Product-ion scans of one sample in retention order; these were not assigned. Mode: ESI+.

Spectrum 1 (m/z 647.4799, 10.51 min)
Product m/z|Relative
205.936|95
207.101|134
226.951|224
243.047|88
306.890|75
308.890|117
311.258|91
311.931|116
313.272|73
321.233|86
323.039|77
335.181|452
349.268|86
362.931|113
369.070|96
378.898|109
430.915|157
442.868|194
444.867|129
504.382|82
515.383|82
633.312|78
643.289|77
644.291|117
645.287|109
645.433|325
645.491|1000
645.594|95

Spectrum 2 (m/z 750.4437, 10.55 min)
Product m/z|Relative
158.961|90
226.951|289
228.956|105
252.878|98
297.192|90
320.181|73
339.140|86
375.256|117
399.215|103
411.469|92
413.195|92
430.915|136
442.861|75
444.867|88
494.503|94
494.564|140
566.997|86
590.714|92
607.408|82
695.344|77
709.382|1000
710.383|494
711.378|293
712.371|159
716.470|79
729.555|82
746.843|134
747.858|266

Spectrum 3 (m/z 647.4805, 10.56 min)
Product m/z|Relative
158.959|179
177.133|165
190.158|186
226.951|838
242.922|158
257.256|155
277.180|155
282.313|151
313.274|199
319.233|220
335.182|759
350.751|196
362.918|199
370.031|161
391.203|347
392.214|213
442.871|234
446.885|161
447.902|227
498.903|179
510.857|241
528.530|158
574.395|196
583.508|168
615.247|189
634.235|175
639.016|151
645.486|1000

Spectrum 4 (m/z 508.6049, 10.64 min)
Product m/z|Relative
184.887|849
224.052|755
226.950|792
228.959|698
240.256|735
243.221|735
253.883|887
256.257|755
257.303|660
306.896|698
307.896|698
308.900|755
320.862|755
371.174|641
372.163|792
374.890|735
378.815|679
439.152|792
445.382|849
446.818|755
463.375|623
465.328|660
471.789|490
492.548|1000
505.368|566
505.527|679
506.561|585

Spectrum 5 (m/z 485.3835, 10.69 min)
Product m/z|Relative
109.102|615
132.965|654
172.117|718
173.137|500
184.887|487
204.177|602
208.057|461
216.921|769
226.953|538
231.138|461
251.172|654
252.878|474
264.100|461
284.813|461
319.148|500
324.816|564
379.319|551
388.369|513
398.221|577
443.788|526
469.669|526
481.553|333
482.305|680
482.556|1000
482.825|538
483.302|692
483.338|487
483.545|961

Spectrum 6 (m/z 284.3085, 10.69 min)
Product m/z|Relative
100.112|614
203.867|530
212.877|458
216.923|470
219.057|458
260.804|542
266.284|518
282.282|1000
282.316|506

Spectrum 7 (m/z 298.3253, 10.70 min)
Product m/z|Relative
158.960|362
184.889|1000
185.930|328
252.091|319
260.011|328
284.122|336
288.946|422

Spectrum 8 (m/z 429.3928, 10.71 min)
Product m/z|Relative
57.891|111
109.099|144
133.102|113
133.893|120
134.064|104
135.114|149
147.113|120
161.132|111
163.117|153
175.107|184
180.162|104
187.118|137
189.127|118
207.134|113
226.951|1000
233.173|106
241.194|120
243.173|106
253.196|125
331.308|106
362.925|208
369.306|106
370.347|111
393.216|108
411.362|167
426.315|106
426.354|153
427.353|177

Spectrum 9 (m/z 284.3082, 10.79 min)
Product m/z|Relative
95.118|645
109.100|694
151.148|629
202.005|726
233.897|645
261.897|597
266.290|807
279.232|613
282.268|1000

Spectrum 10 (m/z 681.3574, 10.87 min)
Product m/z|Relative
107.968|256
151.112|243
158.961|651
193.079|256
224.998|296
226.950|256
248.072|289
308.883|303
320.869|335
343.841|276
439.198|355
457.134|250
465.226|296
477.267|256
488.890|270
495.267|480
503.249|572
504.240|500
524.836|256
549.285|493
593.277|1000
594.285|631
596.553|309
643.887|276
663.458|368
677.438|309
678.472|401
679.788|276

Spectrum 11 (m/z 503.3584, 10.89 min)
Product m/z|Relative
123.855|112
147.044|96
154.060|106
174.102|90
184.884|201
191.061|151
191.082|104
236.177|82
237.170|149
242.926|82
281.176|159
306.310|96
317.211|149
320.862|92
335.255|269
336.258|84
361.196|1000
362.206|345
386.881|92
388.850|110
389.235|106
403.250|135
404.249|528
405.250|96
406.261|98
446.290|88
463.359|92
501.354|135

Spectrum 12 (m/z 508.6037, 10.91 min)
Product m/z|Relative
113.136|336
146.125|355
226.949|954
231.026|375
236.177|421
254.281|329
256.292|474
299.312|336
302.083|303
306.894|1000
320.849|316
334.198|362
361.194|631
361.673|309
362.217|487
362.919|375
363.010|336
363.205|342
371.162|539
372.176|355
405.247|441
430.901|329
439.142|388
469.365|395
471.793|401
492.440|309
492.559|526
506.561|369

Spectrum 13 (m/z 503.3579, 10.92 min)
Product m/z|Relative
148.083|88
173.131|80
184.887|242
185.881|104
190.058|118
219.124|94
220.111|98
237.173|98
252.876|146
277.179|86
317.202|311
335.250|208
336.263|170
345.210|114
361.195|1000
362.202|196
364.924|88
389.218|92
403.244|184
404.248|341
405.258|138
412.974|86
456.834|86
468.297|100
500.501|154
501.350|90
501.378|148
501.519|226

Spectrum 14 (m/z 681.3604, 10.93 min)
Product m/z|Relative
158.964|454
221.076|393
226.951|754
243.133|300
273.066|339
298.280|423
320.856|323
344.799|446
362.923|300
425.304|308
479.262|331
495.269|400
497.262|308
501.240|369
504.264|300
549.282|439
552.369|300
569.399|308
581.747|323
593.272|1000
594.277|677
607.381|339
607.425|323
650.410|408
663.447|393
677.478|315
678.435|315
679.493|439

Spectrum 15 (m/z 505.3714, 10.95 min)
Product m/z|Relative
147.121|169
184.891|156
191.071|152
219.096|210
236.175|329
237.188|181
240.923|214
268.958|185
302.984|165
317.206|560
320.853|161
320.874|321
321.874|185
333.199|321
361.197|1000
362.194|214
363.239|165
388.844|161
389.230|185
403.247|304
403.313|235
404.252|486
406.249|156
466.126|230
490.536|165
503.330|317
503.391|263
503.497|165

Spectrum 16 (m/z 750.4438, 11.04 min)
Product m/z|Relative
226.950|86
362.927|50
430.917|93
447.899|47
494.562|64
591.432|53
709.379|1000
710.383|341
711.378|500
712.382|176
746.854|70
747.853|88
748.859|62

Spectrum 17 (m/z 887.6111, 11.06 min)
Product m/z|Relative
185.883|146
226.950|817
362.931|217
430.915|608
466.535|270
490.261|138
503.270|158
531.239|203
548.244|234
549.247|287
550.254|161
558.213|141
560.228|158
566.891|141
588.285|138
591.257|1000
592.265|197
593.266|276
606.275|206
607.291|262
607.356|149
608.258|270
609.265|546
650.776|144
719.854|144
838.851|242
869.575|270
885.593|746

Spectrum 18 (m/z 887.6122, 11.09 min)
Product m/z|Relative
158.962|204
226.952|974
294.940|176
362.923|217
420.898|204
430.912|163
466.514|163
495.563|173
516.253|196
518.243|171
531.237|181
532.237|150
533.245|181
549.243|176
551.257|140
559.229|243
561.237|145
591.260|545
592.263|341
607.289|227
608.261|341
609.275|578
610.271|315
611.259|183
684.883|137
869.552|204
870.556|165
885.592|1000

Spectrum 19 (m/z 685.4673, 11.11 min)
Product m/z|Relative
90.979|272
137.100|283
158.961|222
226.950|1000
243.941|278
278.069|272
307.153|217
311.929|317
327.185|222
362.926|350
379.918|372
388.844|300
403.394|222
430.913|522
447.897|283
479.839|239
482.770|250
498.904|244
515.009|289
541.832|239
546.968|278
566.885|244
589.249|228
641.010|233
681.466|389
681.989|267
682.469|261
683.503|422

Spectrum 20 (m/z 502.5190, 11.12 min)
Product m/z|Relative
147.080|373
158.969|320
171.885|314
179.101|275
184.894|288
191.068|288
192.076|340
219.096|405
226.948|536
234.997|268
236.170|275
243.938|275
245.112|294
294.935|281
317.205|503
320.866|451
321.864|425
333.208|301
361.200|615
362.206|379
390.223|275
403.274|320
404.248|438
404.294|268
405.267|301
416.893|366
500.515|1000
500.585|268

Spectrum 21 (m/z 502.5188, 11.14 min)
Product m/z|Relative
147.072|459
184.886|684
226.953|888
227.954|826
228.991|490
236.188|408
237.176|469
252.867|398
296.869|490
298.858|408
317.238|490
320.866|561
321.870|408
335.265|469
346.217|724
361.196|643
362.192|551
388.851|388
389.847|673
390.871|398
404.248|1000
415.040|418
431.327|418
460.978|439
474.321|592
486.299|398
500.365|408
500.516|878

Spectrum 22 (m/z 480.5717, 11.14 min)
Product m/z|Relative
90.979|326
98.105|372
100.076|372
216.926|271
226.961|326
228.230|612
242.285|279
246.240|318
252.270|388
256.263|1000
270.317|341
282.323|419
284.300|302
298.308|411
303.178|310
313.325|333
340.361|287
354.281|465
354.371|357
413.023|279
424.300|333
426.356|279
441.100|302
441.300|581
456.936|279
461.534|310
463.987|372
475.909|279

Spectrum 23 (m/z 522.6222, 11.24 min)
Product m/z|Relative
270.314|1000
320.863|774
388.849|733
520.578|822

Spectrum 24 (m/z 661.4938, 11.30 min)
Product m/z|Relative
135.128|584
158.966|663
226.956|865
252.882|450
254.292|472
272.147|461
284.912|438
294.946|438
311.298|573
319.171|416
320.879|1000
321.870|427
331.314|573
350.231|416
382.814|416
385.240|483
398.844|450
407.255|461
430.920|753
457.852|506
471.113|551
473.122|877
489.368|427
547.322|483
576.453|427
617.467|461
629.364|472
659.450|641

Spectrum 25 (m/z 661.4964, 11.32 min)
Product m/z|Relative
138.067|170
158.973|326
167.044|153
183.096|181
226.957|1000
320.866|181
324.903|160
332.205|181
349.206|475
350.206|299
362.937|267
388.859|278
405.233|451
430.929|219
456.845|246
458.842|184
489.151|156
524.838|389
590.513|264
591.456|215
592.823|351
593.027|163
605.505|167
619.717|187
624.612|156
628.901|187
659.455|222
659.514|215

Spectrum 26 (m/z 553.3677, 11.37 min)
Product m/z|Relative
441.325|203
497.398|1000
498.402|392
499.410|46

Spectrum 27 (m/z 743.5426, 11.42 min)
Product m/z|Relative
227.004|1000
239.286|365
252.935|337
262.931|356
263.191|442
265.163|394
266.020|346
269.005|442
349.284|567
349.310|365
363.010|413
371.341|385
430.451|404
442.968|365
458.477|346
470.027|337
474.365|394
477.292|346
487.443|471
493.438|356
500.458|356
585.593|423
609.953|404
651.836|442
675.563|404
721.866|356
725.684|413
741.733|404

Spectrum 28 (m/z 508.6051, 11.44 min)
Product m/z|Relative
166.140|172
215.133|166
227.006|290
260.993|136
307.279|148
317.233|148
336.226|139
371.248|187
422.987|148
431.012|209
439.078|154
439.449|187
458.261|175
470.473|145
471.210|145
471.908|145
471.944|163
474.565|130
476.411|151
500.652|139
502.495|130
502.615|1000
504.933|172
505.529|272
505.929|133

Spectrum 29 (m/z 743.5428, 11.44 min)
Product m/z|Relative
107.110|329
123.121|273
159.004|308
207.142|252
227.007|1000
263.189|350
320.940|252
352.915|301
364.029|259
393.331|266
431.016|406
457.026|266
475.061|308
489.372|252
573.303|329
573.474|308
574.547|245
607.451|245
632.538|413
635.030|245
665.962|266
697.571|245
701.588|294
740.606|280
741.722|287
741.969|196

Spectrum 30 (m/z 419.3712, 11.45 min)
Product m/z|Relative
141.087|84
153.090|1000
154.095|106
167.111|79
215.072|90
216.985|59
223.186|106
227.001|65
328.273|88
416.859|79
417.367|110

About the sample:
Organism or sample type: Cyanobacteria
MS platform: maXis
Preparation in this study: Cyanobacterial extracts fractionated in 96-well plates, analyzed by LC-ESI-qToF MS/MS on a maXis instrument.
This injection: method: LC-ESI-qToF MS/MS, maXis
Data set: Cyanobacteria
Accession: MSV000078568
